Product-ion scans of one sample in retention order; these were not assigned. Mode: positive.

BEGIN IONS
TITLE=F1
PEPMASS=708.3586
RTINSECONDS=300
187.1103 13
203.1569 14
244.1379 17
267.1582 14
272.9893 15
276.9129 14
369.2495 15
405.2765 18
406.2846 14
423.2903 31
424.2984 30
425.2810 13
451.2788 23
453.2918 14
458.1456 16
469.2963 100
470.3029 38
493.2911 18
515.2903 13
537.5525 16
583.1832 17
672.1453 14
END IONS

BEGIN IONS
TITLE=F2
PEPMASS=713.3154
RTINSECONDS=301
220.0984 19
224.1032 16
272.1236 18
331.1460 17
462.2151 15
469.2329 17
483.2579 16
483.3177 39
490.1013 15
510.2125 19
537.2844 37
538.2851 25
551.2501 15
553.2801 20
555.2902 30
569.4218 14
571.3397 16
604.9517 15
614.7777 15
630.0096 14
650.3693 15
713.3123 100
END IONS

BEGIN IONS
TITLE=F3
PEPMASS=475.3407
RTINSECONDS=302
189.1248 13
191.1781 18
201.1256 14
212.1501 12
219.1282 11
227.1412 18
239.1516 14
239.1825 12
241.1631 19
243.1711 13
247.1727 11
286.1841 14
291.1743 12
303.1980 15
313.2165 15
328.0402 12
411.2845 20
413.3044 100
414.3044 67
439.3165 26
457.3293 41
475.3374 54
END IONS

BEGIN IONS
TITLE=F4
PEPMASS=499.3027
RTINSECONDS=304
187.1134 40
197.1337 100
203.1412 40
207.0655 47
231.1773 53
243.1243 40
273.1512 40
298.2268 42
299.1732 39
315.2420 43
334.2473 44
350.2043 39
405.2767 39
407.2885 84
425.3284 48
439.2845 43
451.2900 54
453.2863 60
454.3078 40
463.2834 44
497.2855 87
497.3145 87
END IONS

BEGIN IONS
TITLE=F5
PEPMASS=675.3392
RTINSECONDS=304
185.1353 22
197.1322 31
199.1500 25
203.0732 21
361.2173 25
389.2837 100
390.2837 26
409.3098 23
417.2803 32
418.2757 21
425.1503 58
426.1622 26
435.2846 45
437.2980 24
439.3093 26
453.3042 57
457.3248 20
463.1311 21
468.7423 24
499.3066 36
527.7642 24
673.3599 25
END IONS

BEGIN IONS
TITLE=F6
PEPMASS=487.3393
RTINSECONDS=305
187.1470 49
189.1680 17
203.1411 17
215.1428 16
217.1564 26
229.1538 17
244.1894 15
251.1348 27
253.1892 15
255.1721 17
261.1481 15
303.2091 20
308.2075 17
321.1077 16
323.1978 25
369.1692 18
407.3000 16
451.3167 28
452.3204 19
453.3353 18
469.3376 19
487.3416 100
END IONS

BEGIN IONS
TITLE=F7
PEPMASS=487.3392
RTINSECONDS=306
175.1492 26
177.1566 20
187.1523 15
189.1655 24
201.1641 28
213.1634 36
235.1385 14
235.1777 23
261.1559 14
297.1783 15
298.1968 17
311.2009 15
334.2126 20
357.2456 18
405.2784 15
413.3037 15
433.3130 22
451.2606 15
451.3050 15
469.3296 16
471.3412 14
487.3419 100
END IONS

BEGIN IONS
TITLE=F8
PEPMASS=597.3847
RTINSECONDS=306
188.1541 22
207.1432 20
211.1010 25
221.1894 22
259.2414 20
260.2497 23
277.2539 100
278.2548 21
279.2626 28
294.2756 19
322.2720 74
323.2614 22
332.2964 35
355.2316 19
359.2152 19
388.2848 70
390.2829 24
433.3023 68
434.3044 28
539.2262 19
561.3353 20
580.3273 22
END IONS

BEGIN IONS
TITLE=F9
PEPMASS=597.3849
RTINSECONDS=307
203.1911 18
259.2408 42
277.2528 92
279.1589 19
287.2356 20
294.2841 23
295.2724 36
322.2761 48
323.2785 42
338.1666 18
377.3166 26
387.3067 19
388.2812 73
406.3043 25
415.3000 49
433.3066 100
434.3092 31
435.3242 35
457.2097 17
478.3195 17
499.2618 17
543.2930 18
END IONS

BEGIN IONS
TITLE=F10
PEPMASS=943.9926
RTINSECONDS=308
350.0740 19
391.2665 23
406.1387 36
435.1143 18
447.1281 18
454.2194 20
465.9867 24
469.1859 49
470.2041 24
487.2338 20
491.2193 19
495.3098 100
542.3121 25
568.2840 24
593.5779 30
623.9493 20
628.6915 19
658.3273 20
811.2117 21
863.2706 18
929.3454 23
943.9891 53
END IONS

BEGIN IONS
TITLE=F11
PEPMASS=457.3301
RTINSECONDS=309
190.1298 17
191.1052 33
197.0930 17
214.1396 21
244.1371 21
250.1708 100
251.1871 29
252.1831 20
267.1706 18
269.1549 18
280.9899 18
283.1700 20
284.1783 36
285.1882 33
287.1987 58
323.1971 19
337.2389 19
361.2916 19
397.3142 61
411.2770 19
437.3072 28
439.3010 18
END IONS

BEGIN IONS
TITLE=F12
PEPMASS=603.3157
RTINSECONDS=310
179.1145 10
213.1639 10
217.1251 10
219.1071 11
261.1454 11
262.1221 10
311.2263 9
323.2344 16
324.2464 10
365.2489 29
389.2675 11
403.6786 11
407.2610 24
411.2533 12
425.2585 19
436.2507 10
453.2620 100
454.2718 16
455.3393 11
471.2629 14
472.2718 12
474.3463 10
END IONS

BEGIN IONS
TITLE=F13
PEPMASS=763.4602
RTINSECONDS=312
203.1788 1
255.2159 1
270.1381 1
309.1024 1
333.1302 1
402.7162 1
424.3566 1
424.3946 1
442.3698 1
455.2758 1
484.3034 1
497.3177 1
535.3633 2
614.4152 1
628.9072 1
629.3808 1
648.3982 1
689.3696 1
690.3832 1
749.4124 2
750.4102 1
763.4615 100
END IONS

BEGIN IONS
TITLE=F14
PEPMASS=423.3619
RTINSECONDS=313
176.1514 19
187.1525 43
189.1638 67
190.1654 21
191.1739 24
199.1507 54
201.1672 50
202.1628 22
203.1767 100
205.1911 33
215.1897 47
217.0337 18
217.1918 26
219.1744 30
229.1944 29
257.0900 19
271.2383 19
285.2190 21
362.2313 19
405.3084 19
405.3504 23
423.3651 53
END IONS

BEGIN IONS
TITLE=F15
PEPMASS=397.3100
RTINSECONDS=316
173.0907 55
189.1645 33
191.1047 75
197.1316 43
201.1284 44
203.1796 100
211.1480 44
215.1459 33
217.1977 46
221.1345 39
239.1770 45
241.1577 40
245.1568 39
245.2233 51
259.1753 46
269.1904 48
271.1686 44
285.1830 79
301.2128 40
361.2888 40
379.3050 51
397.3138 68
END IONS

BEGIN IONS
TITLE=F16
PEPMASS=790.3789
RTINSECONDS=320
185.0981 2
201.0838 1
219.0963 1
249.1056 2
263.0870 2
263.1301 1
267.1220 52
267.2371 1
268.1241 7
269.1291 1
281.1027 7
283.0817 1
369.1747 4
370.1739 2
387.1796 100
388.1844 25
389.1847 3
404.2037 2
407.2505 1
409.1625 42
457.2492 1
505.6809 1
END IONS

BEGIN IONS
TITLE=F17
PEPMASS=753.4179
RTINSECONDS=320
233.1744 1
263.0615 1
287.0271 2
307.1701 1
358.1906 2
365.1873 1
366.1914 2
367.2438 10
368.2700 2
389.2250 2
409.1606 100
410.1622 24
411.1683 4
411.1949 2
412.1888 2
420.6544 2
439.3590 1
552.2643 1
573.2115 2
592.2433 2
683.8722 1
711.9567 2
END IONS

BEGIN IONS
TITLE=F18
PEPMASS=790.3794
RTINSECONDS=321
198.0891 2
234.0789 1
259.0395 1
263.0844 1
267.1221 47
268.1241 6
275.9633 1
281.1026 3
281.1466 1
286.1063 2
369.1653 4
387.1816 100
388.1841 23
389.1856 4
397.6605 1
403.2234 1
404.2179 2
409.1616 39
410.1629 3
411.2354 1
461.0911 1
547.6950 1
END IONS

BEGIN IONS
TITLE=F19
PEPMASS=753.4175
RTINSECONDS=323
236.1381 7
271.1441 7
301.0863 21
301.1667 7
302.1347 7
329.2132 7
345.1658 7
367.2430 9
409.1606 100
409.2376 8
410.1596 18
426.7387 7
437.2646 6
442.2574 7
458.5080 7
482.2988 7
484.1775 10
504.3123 7
535.4740 7
549.2540 7
711.9737 11
735.4125 7
END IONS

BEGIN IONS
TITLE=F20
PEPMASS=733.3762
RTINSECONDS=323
177.1633 8
203.0691 8
203.1045 8
211.0453 9
277.1506 8
347.1873 7
350.2615 17
351.1591 10
392.2511 8
393.2690 10
409.2706 21
410.2818 10
411.2522 10
437.2622 8
455.2754 100
456.2874 23
511.2187 8
541.3057 7
544.0875 9
547.1351 8
553.2098 7
697.2147 7
END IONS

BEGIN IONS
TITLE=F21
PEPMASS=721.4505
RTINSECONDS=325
201.1265 6
203.1786 7
205.1211 9
214.1680 6
217.1698 7
228.9630 7
333.2108 6
356.1926 7
377.2819 7
395.2919 11
421.3450 10
439.3533 18
441.2992 100
442.2939 13
449.0889 6
457.3666 8
472.0924 7
569.2756 8
570.2157 7
571.5418 6
623.2373 6
666.3984 7
END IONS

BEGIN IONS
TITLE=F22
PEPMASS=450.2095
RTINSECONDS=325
188.1419 34
189.1491 8
196.1081 11
199.1102 8
201.1621 9
206.1505 9
209.0089 8
223.1147 8
252.1460 9
270.1469 9
284.1712 10
299.2364 8
306.1427 8
324.1851 8
330.1674 51
331.1678 9
332.1862 8
346.2610 8
355.2574 8
390.1845 100
391.1870 9
450.2045 55
END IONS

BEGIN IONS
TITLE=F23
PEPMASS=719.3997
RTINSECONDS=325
184.0692 5
205.1285 3
214.8434 3
221.1148 3
223.1187 3
229.1960 4
233.1298 3
263.1238 3
353.2198 3
365.2380 3
395.2896 9
409.1685 3
441.2989 100
442.3069 26
443.3039 13
448.7181 4
463.2481 4
495.1687 3
504.3497 3
526.0493 3
538.1923 4
624.2951 3
END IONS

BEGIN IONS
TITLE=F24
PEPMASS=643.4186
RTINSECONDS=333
209.1095 14
289.0068 12
298.1038 14
299.1058 12
301.2294 13
309.2307 13
333.1237 13
333.2024 100
349.1324 14
420.1866 14
431.2119 13
456.1645 14
501.9968 14
503.2809 13
521.2678 14
537.2627 14
581.2597 13
582.2330 21
597.2256 13
640.3807 12
641.2581 30
641.3810 18
END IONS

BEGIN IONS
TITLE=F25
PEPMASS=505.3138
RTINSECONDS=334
191.1467 17
199.1255 16
253.2043 20
277.1845 17
291.1445 22
347.2718 21
349.2182 15
369.1991 21
371.2608 17
405.0630 25
411.3219 16
421.1608 17
449.2972 15
450.3057 23
467.3445 18
468.3091 26
487.2945 41
488.3032 17
489.2987 16
499.2916 15
503.3392 25
505.3141 100
END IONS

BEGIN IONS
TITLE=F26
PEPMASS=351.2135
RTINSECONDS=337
180.0986 13
199.1440 18
203.1794 13
209.0446 11
210.0482 14
211.0921 40
212.0948 9
220.0072 19
223.1483 16
227.0592 18
229.0621 6
239.1785 18
242.0756 14
245.0642 11
257.0728 10
273.1931 13
285.2189 8
293.0736 20
305.1710 8
335.1429 9
335.2296 17
351.2187 100
END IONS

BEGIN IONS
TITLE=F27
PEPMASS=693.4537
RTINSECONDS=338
211.0987 3
221.1915 2
227.0592 19
245.0699 34
246.0712 3
249.0880 2
263.0825 12
309.0645 2
351.2133 94
352.2180 16
353.2184 5
365.1363 3
365.2311 100
366.2339 11
367.2312 7
409.2386 2
412.2376 3
415.1603 55
416.1755 6
449.2014 3
456.1928 3
537.2744 2
END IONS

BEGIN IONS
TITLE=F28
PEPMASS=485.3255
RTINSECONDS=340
175.1106 26
187.1453 75
189.1648 29
197.1308 40
203.1456 25
205.1606 43
206.1628 26
215.1408 64
233.1522 76
261.1481 40
269.1880 31
275.1607 25
289.1861 23
297.1910 25
315.1985 56
316.1956 23
421.3134 70
422.3118 25
439.3171 77
449.2986 30
467.3137 100
485.3206 71
END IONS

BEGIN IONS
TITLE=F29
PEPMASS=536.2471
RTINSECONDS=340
214.1582 64
232.1648 21
258.0046 13
266.1996 15
274.1751 10
275.1121 12
291.2146 10
295.1817 10
296.1577 23
308.9571 10
356.1804 25
357.1828 11
416.2072 33
417.2245 12
473.2669 11
473.2981 10
476.2247 100
477.2351 25
477.3098 12
486.2884 10
526.2485 10
536.2451 100
END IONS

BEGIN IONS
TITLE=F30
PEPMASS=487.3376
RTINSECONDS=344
175.1487 16
196.1050 17
203.1402 21
215.1435 15
215.1889 25
229.1602 19
231.0588 19
235.1719 20
243.1721 27
259.1681 18
273.1852 16
307.2362 16
325.2330 17
327.2354 17
349.2097 15
369.2537 15
409.2976 27
425.1427 18
426.2923 16
435.2639 20
485.2178 24
487.3435 100
END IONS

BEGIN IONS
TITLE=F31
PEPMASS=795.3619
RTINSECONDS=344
223.1455 7
237.1276 7
314.1957 6
321.1177 6
387.1868 8
389.2009 7
406.1476 5
409.1747 100
410.1757 12
411.1848 20
427.1971 9
437.0371 7
445.3032 7
539.2264 7
549.5103 7
560.3698 8
679.9269 6
694.8856 6
705.1724 6
707.3215 6
719.9706 6
793.4225 7
END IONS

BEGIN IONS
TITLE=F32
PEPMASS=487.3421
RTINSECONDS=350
173.1299 9
187.1572 8
189.1642 27
205.1593 18
215.1436 16
217.1537 27
229.1599 15
235.1494 9
237.1490 8
251.1688 16
277.0746 12
363.2884 8
405.3070 18
406.3105 9
423.3232 24
441.3345 24
442.3432 17
451.3177 14
452.3214 12
453.1571 9
469.3260 17
487.3448 100
END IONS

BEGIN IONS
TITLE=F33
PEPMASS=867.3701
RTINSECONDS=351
225.1046 8
288.1725 7
385.2639 7
406.2208 9
407.2417 7
428.2715 8
437.1970 39
438.1967 11
452.2189 7
453.1636 100
454.1707 19
455.1642 7
501.4352 10
551.2502 10
572.0093 7
630.2780 7
648.2734 7
677.2636 8
707.0410 8
742.8915 7
746.5119 7
867.3579 13
END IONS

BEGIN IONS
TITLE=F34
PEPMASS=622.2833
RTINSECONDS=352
173.0790 14
184.1074 22
198.1387 16
204.0694 12
240.1740 59
269.1215 14
290.1794 15
295.1617 12
437.1911 22
442.2107 27
443.3082 13
451.4969 23
502.2383 51
530.8738 14
547.1625 13
562.2690 100
563.2639 31
569.3260 13
575.0607 13
575.2595 13
587.2261 14
622.2816 80
END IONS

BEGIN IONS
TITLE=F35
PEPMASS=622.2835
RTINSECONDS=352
175.1154 10
220.9322 9
240.1787 51
243.1326 10
249.1898 10
268.1693 10
277.0785 10
311.3604 12
335.2205 10
382.1925 10
387.2067 10
442.2245 10
489.3251 9
502.2456 79
504.2575 12
507.2389 12
539.9941 9
562.2603 100
563.2633 33
572.2408 10
580.1967 9
622.2825 62
END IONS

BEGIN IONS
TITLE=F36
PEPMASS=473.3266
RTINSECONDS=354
189.1664 31
193.1404 24
199.1503 28
202.1642 26
203.1407 30
209.0932 30
221.1535 30
225.1607 22
227.1409 22
267.2126 34
269.1545 100
271.1671 40
273.1439 27
287.1639 35
301.2548 23
349.2537 29
367.2525 25
391.2597 21
392.3001 22
427.2828 23
427.3244 26
455.3272 27
END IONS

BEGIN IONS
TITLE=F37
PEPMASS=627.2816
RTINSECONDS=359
219.1371 7
229.1622 5
241.0057 5
263.0573 6
287.1181 6
301.1804 7
312.8240 5
351.1154 5
412.2563 5
438.3055 5
463.2697 6
476.1221 5
495.3348 6
498.8495 6
539.2413 6
567.2581 9
568.2610 10
578.4310 6
609.2723 9
625.3137 5
625.3916 9
627.2820 100
END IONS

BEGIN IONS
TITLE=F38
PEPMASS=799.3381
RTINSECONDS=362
181.0688 10
203.1011 10
332.1189 10
335.1764 10
337.1030 100
338.1011 18
339.1144 17
375.0630 9
377.1084 11
417.2711 9
431.7294 13
451.0322 10
482.2856 10
512.7419 10
557.3426 10
619.2836 11
621.2855 14
667.4455 10
679.3185 12
739.3033 29
740.3156 20
799.3289 42
END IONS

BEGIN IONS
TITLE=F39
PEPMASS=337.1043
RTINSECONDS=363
180.1346 5
222.9648 6
249.0484 13
256.2610 8
263.1621 5
284.0835 4
302.0326 3
325.2346 5
337.1060 100
END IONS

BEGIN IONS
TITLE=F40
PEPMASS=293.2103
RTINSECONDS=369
175.0378 18
193.0903 11
202.1002 15
211.0776 10
212.1521 9
218.0775 9
247.1449 5
255.1282 16
274.2103 12
280.1253 20
293.2082 100
END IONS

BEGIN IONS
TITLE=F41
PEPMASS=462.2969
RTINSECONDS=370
182.0604 10
183.1216 17
185.1498 10
193.0212 14
197.0796 13
207.0924 12
234.1305 14
235.1501 11
237.1563 16
239.1899 11
241.1591 19
245.0522 17
255.2088 11
285.1848 26
287.2121 10
318.1695 10
337.2733 100
338.2870 18
342.2496 15
398.2737 10
425.3484 19
443.3517 42
END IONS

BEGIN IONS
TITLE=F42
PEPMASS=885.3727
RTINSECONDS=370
186.1015 9
195.1150 11
265.1775 13
305.2038 13
307.9763 9
347.1544 11
363.1892 9
383.2145 12
479.1761 12
510.3271 11
511.7568 10
543.2593 10
597.8398 14
638.9704 9
766.2204 10
780.1645 10
809.7145 10
825.3502 52
826.3466 32
827.3564 13
850.4510 9
885.3777 100
END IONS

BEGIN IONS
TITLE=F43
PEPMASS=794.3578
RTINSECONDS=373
186.1011 5
217.1566 5
238.1543 5
256.9528 5
269.1640 5
292.2046 13
304.0120 6
352.2252 13
354.0956 5
371.7008 6
411.2366 5
428.1783 6
473.2056 5
483.2580 6
497.2228 5
554.9965 7
613.0386 5
652.3369 5
674.3114 19
734.3326 45
735.3383 8
794.3577 100
END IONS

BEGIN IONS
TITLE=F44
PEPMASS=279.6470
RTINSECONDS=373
173.1305 54
181.0215 100
184.0778 87
184.8369 56
192.1012 44
210.9731 84
217.1586 54
217.1967 85
222.1557 57
228.9812 42
235.1685 68
240.0997 62
241.1963 39
261.0883 54
264.1671 56
END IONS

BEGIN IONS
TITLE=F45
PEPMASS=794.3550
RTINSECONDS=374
277.2166 6
293.2079 10
321.7542 6
326.1111 8
332.1968 5
338.2109 6
357.1979 5
370.2413 7
379.1096 6
385.1647 7
483.3451 5
557.2340 5
607.2076 5
674.3023 12
675.3146 7
733.2188 5
734.3394 40
735.3419 30
736.3333 11
736.3705 5
745.3139 5
794.3560 100
END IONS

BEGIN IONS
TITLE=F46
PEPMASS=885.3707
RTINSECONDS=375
266.0143 13
323.1988 11
383.2165 19
383.2780 13
390.1592 12
401.2036 13
460.2768 13
514.7078 12
587.2615 12
592.2048 14
705.3098 24
713.4137 12
741.0359 16
760.4340 11
775.3770 14
778.8625 13
810.4483 17
825.3600 15
834.8846 12
869.4545 17
882.5677 12
885.3699 100
END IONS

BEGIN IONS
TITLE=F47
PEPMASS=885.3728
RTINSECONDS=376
264.1848 13
299.1381 20
343.3145 10
363.2263 13
391.2323 11
403.0465 13
407.1201 17
449.1266 13
467.3568 10
482.2426 14
511.3666 16
513.6896 13
517.2573 10
526.3503 12
527.3708 9
559.3422 10
647.2626 10
678.2683 11
743.7831 12
751.3909 12
825.3460 21
885.3755 100
END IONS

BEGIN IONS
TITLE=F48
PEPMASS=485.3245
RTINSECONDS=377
170.9564 16
173.1393 13
191.0675 12
206.1627 13
227.1462 18
233.1458 12
243.1737 12
257.1514 12
268.0414 12
275.1805 14
279.1240 12
279.2104 12
293.2345 12
297.1233 11
329.2159 13
349.1624 12
350.1052 11
373.1844 12
398.6739 17
451.3198 14
476.2433 13
485.3239 100
END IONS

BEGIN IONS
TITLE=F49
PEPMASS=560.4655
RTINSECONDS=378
204.1128 15
247.0344 16
291.0132 15
303.1406 18
310.3321 24
311.2150 27
329.2082 15
350.1751 19
351.2516 16
366.2172 23
403.1904 19
421.1685 14
433.9824 19
438.9951 17
441.2898 18
473.1930 29
481.2972 17
522.2823 16
526.2761 17
527.2952 16
557.3433 23
560.4722 100
END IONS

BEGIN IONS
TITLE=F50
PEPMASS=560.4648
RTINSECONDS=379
231.0832 13
237.1479 12
262.0827 17
264.1559 12
267.2077 16
274.1105 14
287.1173 18
290.8802 14
297.0736 14
330.0882 14
349.1578 12
449.2426 18
453.1455 12
468.2888 12
493.2415 12
502.2847 18
515.3212 12
521.3671 13
527.3333 14
557.3022 13
558.3063 17
560.4653 100
END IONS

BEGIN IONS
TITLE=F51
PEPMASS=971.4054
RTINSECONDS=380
318.1177 8
348.2430 10
393.0019 13
434.1632 14
467.1466 10
499.3455 8
513.2265 8
537.5091 11
551.1003 9
559.3026 10
564.0732 12
606.3211 8
697.3028 9
698.7285 9
713.4285 10
832.3017 9
839.4274 10
867.3455 9
909.4193 9
911.3848 27
967.6038 13
971.4096 100
END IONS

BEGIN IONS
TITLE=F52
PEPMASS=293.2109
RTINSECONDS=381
174.8785 7
174.9439 7
188.1052 6
204.1418 2
219.1365 3
239.0219 7
249.1460 7
249.1834 13
263.0544 6
273.1420 6
275.2089 7
278.1081 2
293.2112 100
END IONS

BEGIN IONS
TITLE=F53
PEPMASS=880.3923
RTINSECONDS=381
184.0720 5
275.1616 5
277.1590 7
319.2228 5
353.1948 5
355.2198 6
378.2406 10
439.2763 7
539.2529 6
549.2563 5
553.2156 5
599.7244 5
617.8184 5
646.9695 5
719.3354 6
734.2296 5
735.4332 5
809.4524 5
820.3718 32
821.3731 15
878.5878 5
880.3954 100
END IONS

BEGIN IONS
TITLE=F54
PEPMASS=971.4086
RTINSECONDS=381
233.1337 9
259.0622 9
264.9557 11
291.2001 10
295.6989 11
337.2668 12
365.2401 10
398.1979 10
483.2333 11
500.2124 10
545.2767 11
589.3121 10
608.6895 11
630.2821 10
653.8358 13
655.7610 9
690.0104 9
692.7470 9
775.6017 11
883.5082 12
911.3975 25
971.4092 100
END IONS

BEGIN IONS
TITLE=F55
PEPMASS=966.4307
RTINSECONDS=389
172.0954 7
191.1364 6
209.0182 6
270.0662 6
401.4409 6
404.2522 9
454.2904 6
454.3624 6
465.2797 6
478.5130 7
511.3374 6
592.3468 6
611.1868 8
694.7775 6
763.4579 7
847.4193 6
848.3911 6
903.3864 7
906.4148 26
907.4163 11
922.0115 7
966.4280 100
END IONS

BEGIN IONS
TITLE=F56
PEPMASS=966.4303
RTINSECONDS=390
175.1424 5
181.1356 5
203.1140 4
233.1447 5
289.1800 5
298.0562 5
346.2614 5
409.2320 5
423.1625 4
441.0579 5
451.2422 6
501.0244 5
507.7198 6
669.4422 5
687.3088 7
756.4922 7
792.7548 6
906.4200 12
907.4385 9
921.9962 10
963.5492 6
966.4362 100
END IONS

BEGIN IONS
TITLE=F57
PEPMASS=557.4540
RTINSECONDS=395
203.1822 8
209.1512 9
217.1972 5
225.1615 6
265.2195 6
289.2528 6
303.2299 7
317.2466 15
319.2608 5
325.2597 6
331.2615 11
333.2860 6
345.2833 6
359.2493 6
403.3457 6
410.3019 5
416.3559 5
429.3633 7
441.3333 9
521.4279 16
539.4551 8
557.4555 100
END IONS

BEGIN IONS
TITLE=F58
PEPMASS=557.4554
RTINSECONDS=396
188.1540 8
189.1647 12
232.1451 8
233.1527 9
239.1790 11
261.2522 8
277.2117 9
303.2291 8
318.2517 8
319.2218 12
345.2763 9
373.3130 9
387.3210 8
388.3223 8
401.3384 9
411.3193 8
439.3664 8
445.3371 16
446.3325 8
459.3507 12
473.3730 13
557.4563 100
END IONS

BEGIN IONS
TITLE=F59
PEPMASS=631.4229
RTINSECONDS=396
241.1998 4
283.1269 4
317.1787 55
318.1823 4
335.1879 100
335.2637 4
335.2880 4
336.1921 33
337.0950 6
339.2055 4
347.1823 4
353.1991 92
354.1974 11
355.2057 5
355.2726 4
371.2093 7
438.3355 4
464.2654 4
465.2492 3
560.9647 4
571.2705 5
571.3242 4
END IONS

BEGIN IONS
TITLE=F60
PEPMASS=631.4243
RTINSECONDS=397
223.0615 3
229.2054 3
238.1372 3
243.1373 3
317.1794 31
333.1558 5
335.1899 100
335.3735 3
336.1925 31
337.1032 4
337.2102 7
339.1807 4
339.2150 3
353.1994 73
354.2049 14
355.1889 3
365.1358 10
371.2106 5
571.2577 4
605.2987 3
611.5046 3
629.3994 4
END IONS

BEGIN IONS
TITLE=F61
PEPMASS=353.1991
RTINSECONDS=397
178.1177 13
182.1194 61
200.1275 49
231.0722 13
233.1301 16
235.0432 15
244.1743 10
258.1074 11
271.1186 13
284.2929 15
292.1245 15
294.2414 19
312.2546 39
317.1765 47
318.1859 29
333.1494 13
335.1897 100
336.2479 11
337.1897 28
342.0859 11
351.1607 10
353.1995 25
END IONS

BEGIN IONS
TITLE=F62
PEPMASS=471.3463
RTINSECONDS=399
187.1520 10
189.1626 17
191.1790 8
201.1633 7
201.1806 8
227.1898 8
229.1983 9
230.1812 6
233.1520 7
235.1685 10
240.1822 6
241.1926 6
255.2102 10
265.2019 6
271.2042 12
317.2143 11
372.2951 6
407.3336 21
435.3231 11
453.3379 9
454.3396 11
471.3499 100
END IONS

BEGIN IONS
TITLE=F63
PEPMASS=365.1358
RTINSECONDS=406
198.1823 9
200.1443 17
202.1051 13
231.1221 11
236.1679 11
243.1041 20
244.1065 10
264.2098 13
283.1898 4
285.0674 16
287.2146 10
294.8952 5
295.1739 8
329.2111 14
330.3053 15
348.2990 11
365.1330 100
END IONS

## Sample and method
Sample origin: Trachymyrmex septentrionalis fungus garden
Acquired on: maXis
Method: C18 reversed phase, ESI, maXis Q-TOF
Extract: dichloromethane/methanol
Material: fungus garden
Study: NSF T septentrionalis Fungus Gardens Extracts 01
